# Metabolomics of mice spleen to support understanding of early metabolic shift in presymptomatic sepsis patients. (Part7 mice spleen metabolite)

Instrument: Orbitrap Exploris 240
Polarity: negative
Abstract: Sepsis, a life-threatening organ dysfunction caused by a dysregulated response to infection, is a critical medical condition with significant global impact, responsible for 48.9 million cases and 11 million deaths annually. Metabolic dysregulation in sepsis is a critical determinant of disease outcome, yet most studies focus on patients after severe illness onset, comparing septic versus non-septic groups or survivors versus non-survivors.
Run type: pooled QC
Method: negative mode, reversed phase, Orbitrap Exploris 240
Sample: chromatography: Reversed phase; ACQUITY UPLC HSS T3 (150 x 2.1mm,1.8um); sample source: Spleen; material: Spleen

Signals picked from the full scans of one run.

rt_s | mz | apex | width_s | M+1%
4 | 135.902 | 1.1e6 | 4 | -
4 | 125.873 | 6.0e5 | 4 | -
8 | 125.873 | 1.0e6 | 8 | -
8 | 211.918 | 6.4e5 | 12 | -
9 | 135.902 | 1.8e6 | 20 | -
10 | 102.949 | 5.8e5 | 6 | -
10 | 177.957 | 5.4e5 | 15 | 4
13 | 231.932 | 7.0e5 | 54 | -
13 | 187.942 | 6.0e5 | 39 | -
13 | 146.939 | 2.6e6 | 13 | 2
13 | 190.928 | 1.6e6 | 13 | 3
13 | 102.949 | 8.2e5 | 4 | 2
13 | 336.859 | 6.7e5 | 9 | 9
16 | 132.868 | 1.6e6 | 23 | -
20 | 134.865 | 1.5e6 | 22 | -
20 | 155.874 | 7.2e5 | 23 | -
28 | 125.873 | 1.2e6 | 13 | -
29 | 135.902 | 1.7e6 | 7 | -
43 | 215.869 | 1.8e6 | 38 | -
43 | 125.873 | 1.5e6 | 29 | -
43 | 217.866 | 1.2e6 | 36 | 3
43 | 127.870 | 9.8e5 | 40 | -
54 | 235.926 | 3.3e6 | 56 | -
54 | 145.931 | 2.9e6 | 59 | 2
54 | 225.897 | 2.5e6 | 41 | 3
54 | 135.902 | 2.2e6 | 9 | 3
54 | 112.986 | 7.2e5 | 15 | -
54 | 197.902 | 7.1e5 | 41 | -
55 | 178.978 | 4.2e6 | 7 | -
55 | 198.936 | 1.4e6 | 7 | -
55 | 180.973 | 5.6e5 | 7 | 5
58 | 206.973 | 3.1e6 | 7 | 5
61 | 158.978 | 6.4e6 | 3 | 12
61 | 174.956 | 6.0e6 | 3 | 3
61 | 272.959 | 3.3e6 | 3 | 28
61 | 146.961 | 1.3e6 | 3 | -
61 | 207.931 | 1.3e6 | 47 | 4
61 | 288.937 | 1.2e6 | 3 | 17
61 | 114.989 | 9.0e5 | 2 | 10
61 | 304.908 | 8.1e5 | 3 | 21
62 | 135.902 | 1.0e6 | 3 | -
64 | 155.874 | 7.3e5 | 4 | -
64 | 68.996 | 7.0e5 | 5 | -
65 | 112.986 | 1.1e7 | 3 | 2
65 | 128.960 | 6.3e6 | 3 | -
65 | 164.957 | 2.3e6 | 3 | -
65 | 280.908 | 1.9e6 | 3 | -
65 | 264.934 | 1.8e6 | 3 | -
65 | 180.931 | 1.7e6 | 2 | -
65 | 270.900 | 1.2e6 | 3 | -
65 | 145.098 | 1.1e6 | 3 | -
65 | 196.947 | 1.0e6 | 3 | -
65 | 354.862 | 1.0e6 | 3 | -
65 | 180.973 | 8.5e5 | 3 | -
65 | 248.960 | 7.6e5 | 3 | -
65 | 229.060 | 6.1e5 | 3 | -
65 | 232.130 | 5.2e5 | 3 | -
66 | 96.970 | 1.2e7 | 3 | -
66 | 78.959 | 2.8e6 | 5 | -
66 | 207.999 | 7.8e5 | 2 | -
66 | 140.012 | 4.4e6 | 2 | -
66 | 259.022 | 2.9e6 | 4 | 7
66 | 102.957 | 5.9e5 | 3 | -
66 | 108.902 | 5.8e5 | 2 | -
67 | 197.808 | 5.0e7 | 2 | 2
67 | 195.811 | 4.1e7 | 2 | 2
67 | 160.842 | 1.3e7 | 3 | 2
67 | 201.802 | 4.9e6 | 2 | -
67 | 164.836 | 4.5e6 | 3 | 2
67 | 193.816 | 2.3e6 | 2 | -
67 | 132.868 | 1.6e6 | 5 | -
67 | 134.865 | 1.2e6 | 5 | -
67 | 216.135 | 1.0e6 | 3 | 13
67 | 158.847 | 6.0e5 | 4 | -
68 | 132.030 | 1.1e7 | 3 | 4
68 | 104.035 | 3.2e6 | 3 | 4
68 | 202.079 | 1.3e6 | 3 | 16
68 | 286.978 | 1.0e6 | 2 | -
68 | 225.062 | 1.0e6 | 3 | 11
68 | 207.837 | 9.2e5 | 3 | -
68 | 205.840 | 8.5e5 | 3 | -
68 | 271.004 | 7.3e5 | 2 | -
68 | 124.007 | 3.4e7 | 3 | 2
68 | 154.062 | 2.4e6 | 3 | 8
68 | 249.022 | 2.3e6 | 3 | -
68 | 131.046 | 1.7e6 | 5 | 6
68 | 147.030 | 7.5e5 | 4 | -
68 | 88.040 | 6.3e5 | 4 | -
69 | 168.043 | 1.9e6 | 3 | -
69 | 228.064 | 1.7e6 | 3 | 5
69 | 191.020 | 1.6e6 | 5 | 7
69 | 110.985 | 1.4e6 | 3 | -
69 | 307.074 | 5.9e5 | 3 | -
70 | 231.932 | 1.8e7 | 5 | -
70 | 187.942 | 1.5e7 | 5 | -
70 | 214.049 | 2.0e6 | 3 | 5
70 | 232.931 | 1.9e6 | 5 | 16
70 | 188.942 | 1.6e6 | 4 | 14
70 | 191.067 | 1.1e6 | 4 | -
70 | 157.931 | 9.1e5 | 5 | -
70 | 229.937 | 8.8e5 | 4 | -
70 | 185.947 | 7.9e5 | 5 | -
70 | 143.952 | 7.0e5 | 5 | -
70 | 218.078 | 2.3e6 | 3 | 10
70 | 241.094 | 1.3e6 | 5 | 10
70 | 196.029 | 7.9e5 | 3 | -
71 | 161.057 | 2.0e6 | 3 | 6
71 | 274.141 | 1.6e6 | 3 | 11
71 | 324.094 | 1.3e6 | 3 | 12
71 | 201.052 | 1.1e6 | 3 | -
72 | 145.062 | 6.5e6 | 3 | 5
72 | 118.051 | 4.0e6 | 3 | 5
72 | 195.051 | 2.3e6 | 4 | 7
72 | 225.099 | 2.2e6 | 3 | 10
72 | 175.073 | 1.8e7 | 3 | 7
72 | 173.104 | 6.8e6 | 3 | 7
72 | 131.083 | 1.9e6 | 3 | 5
72 | 202.084 | 1.4e6 | 3 | 11
73 | 219.062 | 5.7e6 | 3 | 8
73 | 245.043 | 4.6e6 | 3 | 7
73 | 189.052 | 3.4e6 | 3 | 7
73 | 302.101 | 2.3e6 | 3 | 10
73 | 165.041 | 1.4e6 | 3 | 4
73 | 242.080 | 1.1e6 | 3 | 6
73 | 171.041 | 9.0e5 | 3 | -
74 | 146.046 | 2.1e7 | 3 | 6
74 | 128.035 | 1.6e6 | 3 | 6
74 | 246.073 | 8.7e5 | 3 | 13
74 | 102.056 | 7.4e5 | 3 | -
74 | 205.083 | 4.8e6 | 3 | 9
74 | 300.040 | 1.3e6 | 3 | 9
74 | 367.105 | 8.1e5 | 4 | 12
74 | 135.030 | 7.7e5 | 4 | 5
75 | 126.905 | 3.1e6 | 3 | -
75 | 232.094 | 1.7e6 | 4 | 8
76 | 215.033 | 3.0e6 | 5 | 7
76 | 68.996 | 1.1e6 | 18 | -
76 | 247.057 | 7.3e5 | 3 | 11
76 | 333.178 | 6.8e5 | 3 | 12
76 | 229.047 | 6.4e5 | 3 | 8
76 | 179.056 | 8.5e5 | 6 | -
76 | 89.024 | 6.3e5 | 6 | 4
76 | 209.067 | 5.9e5 | 3 | 10
76 | 120.012 | 5.2e5 | 3 | -
77 | 203.067 | 4.9e6 | 3 | 8
77 | 293.049 | 7.4e5 | 4 | 9
77 | 323.060 | 6.9e5 | 3 | 10
78 | 160.842 | 8.8e5 | 3 | 3
79 | 244.142 | 1.2e6 | 3 | 10
80 | 256.060 | 5.3e6 | 3 | 9
80 | 334.076 | 2.3e6 | 3 | 12
80 | 216.099 | 1.8e6 | 3 | 9
80 | 175.072 | 1.7e6 | 3 | 7
80 | 145.062 | 9.8e5 | 3 | 6
80 | 283.078 | 7.1e5 | 3 | 10
80 | 260.089 | 6.3e5 | 6 | 11
81 | 185.022 | 8.4e6 | 3 | 5
81 | 406.112 | 2.6e6 | 2 | 14
81 | 233.078 | 1.6e6 | 3 | 10
81 | 309.887 | 6.5e5 | 3 | -
81 | 273.911 | 6.3e5 | 5 | -
82 | 368.059 | 5.5e5 | 3 | -
82 | 301.163 | 5.7e5 | 3 | 13
83 | 300.040 | 1.8e6 | 3 | 8
83 | 132.868 | 5.4e5 | 9 | -
84 | 189.088 | 1.7e6 | 3 | 7
84 | 273.121 | 6.7e5 | 3 | 10
84 | 246.110 | 9.7e5 | 3 | 9
85 | 261.073 | 1.9e6 | 3 | 10
86 | 233.078 | 2.5e6 | 3 | 9
86 | 235.039 | 9.8e5 | 3 | 8
87 | 287.052 | 1.4e6 | 3 | 11
88 | 159.078 | 5.0e6 | 3 | 7
88 | 219.099 | 1.8e6 | 3 | 9
88 | 302.147 | 1.8e6 | 3 | 12
88 | 203.067 | 1.4e6 | 3 | 7
88 | 185.057 | 6.8e5 | 3 | 7
88 | 380.168 | 1.9e6 | 3 | 16
88 | 256.060 | 1.7e6 | 3 | 12
88 | 334.076 | 1.7e6 | 3 | 13
90 | 178.978 | 7.9e5 | 5 | 4
90 | 206.973 | 6.8e5 | 5 | -
91 | 225.897 | 9.0e5 | 3 | -
91 | 135.902 | 7.4e5 | 3 | -
91 | 215.868 | 7.2e5 | 3 | -
91 | 125.873 | 6.8e5 | 3 | -
92 | 445.053 | 5.9e5 | 2 | -
92 | 302.055 | 6.4e5 | 3 | -
93 | 217.083 | 3.1e7 | 2 | 9
93 | 247.094 | 7.2e6 | 2 | 10
93 | 425.081 | 2.7e6 | 2 | 16
93 | 231.932 | 2.6e6 | 3 | -
93 | 261.073 | 2.3e6 | 3 | -
93 | 189.088 | 2.2e6 | 2 | -
93 | 187.942 | 2.2e6 | 3 | -
93 | 274.105 | 2.1e6 | 3 | 12
93 | 243.062 | 2.0e6 | 2 | -
93 | 244.167 | 1.9e6 | 2 | 11
93 | 159.077 | 1.6e6 | 3 | 7
93 | 203.067 | 1.6e6 | 3 | 8
